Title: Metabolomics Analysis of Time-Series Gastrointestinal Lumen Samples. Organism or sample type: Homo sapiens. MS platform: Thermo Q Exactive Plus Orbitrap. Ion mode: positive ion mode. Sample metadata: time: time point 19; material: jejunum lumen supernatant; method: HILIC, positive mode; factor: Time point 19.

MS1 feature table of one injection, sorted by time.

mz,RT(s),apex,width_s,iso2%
546.2046,573,4.7e5,4,-
568.1866,573,3.6e5,4,-
178.0593,573,2.6e5,3,-
205.0729,573,2.6e5,3,-
242.0752,573,1.3e5,2,-
160.1023,574,6.3e5,4,-
110.0716,574,2.2e5,4,-
272.1725,574,1.5e5,3,-
114.0967,574,1.4e5,3,-
214.0363,574,3.9e5,4,-
182.9856,574,1.5e5,8,-
226.1274,575,1.7e5,4,-
77.0387,575,1.6e6,16,-
90.0916,575,1.3e6,4,-
102.1280,576,2.1e6,4,-
122.0967,576,7.7e5,23,-
204.1455,576,6.6e5,4,-
363.3196,576,5.0e5,2,-
183.1606,576,4.4e5,3,-
70.0653,576,2.9e5,8,-
116.0709,576,2.9e5,7,-
355.2694,576,2.4e5,2,-
158.0929,576,2.3e5,7,-
180.1507,576,2.2e5,6,-
349.2317,576,1.9e6,3,47
356.2756,576,1.7e6,3,22
197.1016,576,1.4e6,5,23
176.1165,576,1.2e6,7,-
371.2137,576,7.9e5,3,-
378.2577,576,7.3e5,3,26
373.2076,576,3.6e5,3,-
219.0838,576,2.6e5,5,-
292.1989,576,2.4e5,3,-
151.0970,576,2.0e5,131,-
262.1043,576,1.7e5,2,-
130.0979,577,2.8e5,6,-
365.1064,578,4.7e5,6,-
214.1506,578,4.3e5,5,-
360.1511,578,1.8e5,2,-
364.1226,578,1.9e5,2,-
75.1000,579,1.3e6,14,-
156.1500,579,1.3e5,3,-
178.0592,579,1.7e5,4,-
411.7463,579,1.3e5,2,-
60.0448,580,6.6e5,16,-
213.0988,580,3.6e5,4,-
199.1273,580,3.0e5,4,-
272.1724,580,2.0e5,3,-
191.0773,580,5.2e5,5,-
244.1665,580,1.9e5,3,-
315.2020,580,1.6e5,3,-
169.0952,580,2.1e6,3,-
92.1312,580,1.4e6,2,-
177.1454,580,1.3e6,3,-
154.1572,580,7.1e5,3,-
129.1026,580,5.5e5,3,-
91.1250,580,3.2e5,3,-
137.1529,580,2.8e5,2,-
148.1105,580,2.5e5,3,-
90.1187,580,2.3e5,2,-
301.2694,580,2.0e5,2,-
137.1305,580,2.0e5,2,-
156.1608,580,1.8e5,2,-
184.0740,580,1.4e5,11,-
357.1894,580,1.4e5,2,-
70.0654,581,2.2e5,38,-
102.1280,581,2.0e6,7,-
214.1126,581,2.2e5,12,-
90.0916,582,1.4e6,2,-
227.1145,582,4.2e5,3,-
117.0995,582,1.5e6,1,-
61.0400,582,2.8e5,16,-
75.1000,583,1.1e6,2,-
78.0422,583,1.6e5,14,-
157.0921,583,6.8e5,3,-
72.0779,583,5.5e5,3,-
134.1038,583,1.9e5,3,-
285.1202,583,1.5e5,5,-
90.0916,584,1.6e6,3,-
246.1570,584,5.1e5,3,-
214.0361,584,4.1e5,9,-
179.0742,584,3.0e5,4,-
74.1088,584,1.8e5,3,-
77.0387,586,1.9e6,4,-
95.0494,586,5.6e5,38,-
100.1123,587,5.6e5,29,-
247.6584,587,2.3e5,3,-
218.1504,587,2.2e5,6,-
214.1012,588,1.0e6,50,-
214.0296,588,4.2e5,5,-
276.1675,588,2.6e5,2,-
140.1267,588,1.8e5,31,-
505.1776,588,1.7e5,3,-
454.1567,588,1.5e5,2,-
522.2044,588,9.7e5,3,-
550.2357,588,4.7e5,3,-
292.1036,588,1.9e5,3,-
214.0676,588,1.7e5,10,-
543.1341,588,1.7e5,2,-
97.0287,588,1.6e5,3,-
85.0286,588,1.4e5,3,-
656.2034,588,1.4e5,2,-
274.0930,588,1.3e5,2,-
214.0323,589,7.0e5,20,-
214.1435,589,3.3e5,4,-
142.0041,589,1.8e5,6,-
77.0374,589,1.8e5,6,-
75.0999,589,1.3e6,5,-
116.1073,589,8.4e5,3,-
88.1123,589,6.6e5,6,-
576.3030,589,5.4e5,6,-
78.0421,589,1.5e5,7,-
74.0936,589,1.5e5,4,-
200.1925,589,1.3e5,6,-
142.9916,590,1.4e5,4,-
118.9677,590,1.3e5,5,-
184.9861,590,1.8e6,5,40
143.9594,590,7.3e5,5,-
139.9883,590,4.6e5,6,-
116.9722,590,3.8e5,6,-
140.9963,590,3.4e5,5,-
161.9699,590,2.7e5,5,-
98.9616,590,1.6e5,5,-
118.0654,591,1.7e6,3,-
145.9549,591,2.9e5,5,-
74.0854,591,1.7e5,5,-
232.1414,591,1.5e5,3,-
163.9654,591,1.3e5,3,-
214.1501,591,5.4e5,6,-
102.1281,592,1.8e6,2,-
141.9838,592,2.3e5,5,-
118.0654,592,2.0e6,3,-
238.9077,592,1.8e5,5,-
139.1234,593,1.6e6,23,-
303.1786,593,1.3e5,3,-
77.0387,593,1.7e6,5,-
204.1347,593,2.4e5,3,-
213.2292,593,1.6e5,4,-
75.1000,594,1.1e6,3,-
101.0793,594,4.7e5,6,-
335.0745,595,1.6e5,2,-
118.0654,595,2.0e6,4,-
115.1233,595,7.7e5,7,-
116.1073,596,8.3e5,5,-
276.1565,596,1.7e5,4,-
90.9769,596,1.5e5,14,-
90.0917,596,2.0e6,2,-
79.0214,597,4.0e5,16,-
522.2045,597,2.8e5,5,-
78.0421,597,1.5e5,7,-
75.0936,597,1.3e5,12,-
572.2825,598,1.3e5,3,-
214.1506,598,5.1e5,3,-
214.1437,598,3.1e5,4,-
142.0042,598,2.2e5,6,-
214.1162,598,1.4e5,17,-
234.1456,599,1.4e5,3,-
431.3856,599,1.4e5,4,-
494.8132,599,1.4e5,10,-
214.0361,600,3.7e5,2,-
77.0387,600,1.8e6,2,-
60.0448,601,7.9e5,4,-
245.0571,601,6.7e5,4,-
267.0390,601,2.6e5,3,-
100.0774,601,1.3e5,14,-
122.0968,601,7.4e5,7,-
102.1280,602,2.1e6,9,-
118.0655,602,1.8e6,4,-
84.9599,602,4.3e5,21,-
241.0314,602,2.0e5,3,-
88.1123,602,6.4e5,7,-
214.0303,602,5.3e5,5,-
118.0654,603,2.0e6,3,-
77.0386,603,1.7e6,1,-
214.0335,603,7.0e5,22,-
116.1073,603,7.4e5,6,-
60.0448,603,6.7e5,4,-
214.1506,603,4.4e5,3,-
214.0677,603,2.0e5,6,-
164.9211,603,1.5e5,3,-
142.9390,604,2.6e5,3,-
111.0920,605,2.0e6,25,-
116.1073,605,8.1e5,29,-
78.0422,605,1.4e5,5,-
139.1234,606,1.4e6,15,-
77.0375,606,1.6e5,4,-
182.1659,606,1.5e5,4,-
152.0363,607,7.0e5,3,-
129.0204,607,4.5e5,4,-
115.1233,607,7.2e5,58,-
169.0463,607,5.8e5,4,17
111.0098,607,5.3e5,4,-
265.0164,607,4.8e5,3,24
242.0005,607,4.1e5,3,29
82.5373,607,3.0e5,3,-
82.0140,607,2.1e5,3,-
146.0303,607,1.9e5,4,-
155.0306,607,1.3e5,3,-
214.1504,608,5.1e5,4,-
268.9614,608,1.5e5,3,-
